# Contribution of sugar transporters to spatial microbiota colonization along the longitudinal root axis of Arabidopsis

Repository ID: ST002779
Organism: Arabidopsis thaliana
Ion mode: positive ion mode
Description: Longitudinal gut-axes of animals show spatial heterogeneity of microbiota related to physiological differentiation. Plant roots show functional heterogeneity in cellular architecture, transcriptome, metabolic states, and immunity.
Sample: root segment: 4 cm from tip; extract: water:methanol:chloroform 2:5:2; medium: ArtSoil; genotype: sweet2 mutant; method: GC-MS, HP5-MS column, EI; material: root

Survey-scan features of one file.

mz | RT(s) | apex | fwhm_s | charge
554.3 | 885 | 4.1e3 | 2 | 1
335.1 | 885 | 2.1e3 | 2 | -
258.1 | 885 | 2.1e3 | 2 | -
249.1 | 885 | 2.0e3 | 2 | -
107.0 | 885 | 2.0e3 | 2 | -
422.2 | 885 | 1.6e3 | 2 | -
405.1 | 885 | 1.6e3 | 3 | -
556.3 | 885 | 1.4e3 | 2 | 1
407.1 | 885 | 1.4e3 | 2 | -
329.1 | 885 | 1.3e3 | 2 | -
524.2 | 885 | 1.3e3 | 2 | -
435.1 | 885 | 1.2e3 | 2 | -
166.0 | 885 | 1.2e3 | 2 | -
313.2 | 888 | 1.6e3 | 1 | -
174.0 | 888 | 3.1e3 | 2 | -
156.0 | 888 | 2.5e3 | 2 | -
317.2 | 888 | 2.1e3 | 2 | -
318.1 | 889 | 1.1e3 | 2 | -
273.0 | 889 | 1.4e3 | 2 | -
303.1 | 889 | 3.7e3 | 2 | 1
172.1 | 889 | 1.9e3 | 2 | -
406.1 | 889 | 1.6e3 | 2 | 1
130.1 | 889 | 1.3e3 | 1 | -
154.0 | 889 | 1.5e3 | 2 | -
204.1 | 890 | 8.9e3 | 2 | -
299.2 | 893 | 4.3e3 | 2 | -
155.0 | 894 | 1.2e3 | 2 | -
324.1 | 894 | 1.0e3 | 2 | -
106.0 | 894 | 1.8e3 | 4 | -
200.0 | 894 | 1.0e3 | 2 | -
235.1 | 894 | 8.9e3 | 2 | 1
100.0 | 894 | 6.8e3 | 2 | -
177.0 | 894 | 5.5e3 | 2 | -
214.1 | 894 | 5.0e3 | 2 | -
102.0 | 894 | 3.5e3 | 2 | -
300.1 | 894 | 3.4e3 | 2 | -
246.1 | 894 | 3.3e3 | 2 | -
243.0 | 894 | 3.3e3 | 3 | -
273.1 | 894 | 3.1e3 | 2 | -
242.0 | 894 | 2.8e3 | 2 | -
145.0 | 894 | 2.5e3 | 2 | -
269.1 | 894 | 2.4e3 | 2 | -
344.1 | 894 | 2.3e3 | 2 | 1
215.0 | 894 | 2.3e3 | 2 | -
342.0 | 894 | 2.1e3 | 2 | -
114.0 | 894 | 1.9e3 | 2 | -
128.0 | 894 | 1.9e3 | 3 | -
275.0 | 894 | 1.9e3 | 2 | -
331.1 | 894 | 1.7e3 | 2 | -
209.0 | 894 | 1.7e3 | 2 | -
174.0 | 894 | 1.6e3 | 2 | -
142.0 | 894 | 1.6e3 | 2 | -
374.1 | 894 | 1.6e3 | 2 | -
260.0 | 894 | 1.4e3 | 2 | -
210.1 | 894 | 1.3e3 | 3 | -
464.2 | 894 | 1.2e3 | 2 | -
171.0 | 894 | 1.2e3 | 2 | -
179.0 | 894 | 1.1e3 | 2 | -
228.1 | 894 | 1.1e3 | 2 | -
182.0 | 894 | 1.1e3 | 3 | -
364.1 | 894 | 1.1e3 | 2 | -
130.1 | 895 | 7.7e3 | 2 | -
231.1 | 895 | 7.3e3 | 2 | -
190.0 | 895 | 6.8e3 | 2 | -
163.0 | 895 | 6.8e3 | 2 | 1
221.0 | 895 | 6.1e3 | 2 | -
234.1 | 895 | 5.2e3 | 2 | -
268.1 | 895 | 5.1e3 | 2 | -
203.1 | 895 | 5.0e3 | 2 | -
143.0 | 895 | 5.0e3 | 2 | -
101.0 | 895 | 5.0e3 | 2 | -
278.1 | 895 | 4.5e3 | 2 | -
175.0 | 895 | 4.5e3 | 3 | 1
274.1 | 895 | 4.1e3 | 2 | -
172.0 | 895 | 4.1e3 | 2 | -
376.1 | 895 | 4.0e3 | 2 | 1
186.0 | 895 | 3.9e3 | 2 | -
202.1 | 895 | 3.8e3 | 3 | -
83.0 | 895 | 3.5e3 | 2 | -
173.0 | 895 | 3.3e3 | 2 | -
169.0 | 895 | 3.1e3 | 2 | -
245.0 | 895 | 2.9e3 | 2 | -
216.0 | 895 | 2.8e3 | 2 | -
279.1 | 895 | 2.7e3 | 2 | -
247.1 | 895 | 2.7e3 | 2 | -
116.0 | 895 | 2.5e3 | 2 | -
115.0 | 895 | 2.5e3 | 2 | -
270.0 | 895 | 2.2e3 | 2 | -
332.1 | 895 | 2.1e3 | 2 | -
365.1 | 895 | 2.0e3 | 2 | -
97.0 | 895 | 1.9e3 | 3 | -
222.0 | 895 | 1.8e3 | 2 | -
99.0 | 895 | 1.7e3 | 2 | -
187.0 | 895 | 1.6e3 | 2 | -
96.0 | 895 | 1.6e3 | 3 | -
265.0 | 895 | 1.6e3 | 2 | 1
178.0 | 895 | 1.4e3 | 2 | -
141.0 | 895 | 1.3e3 | 2 | -
303.1 | 895 | 1.2e3 | 2 | -
223.0 | 895 | 1.2e3 | 2 | -
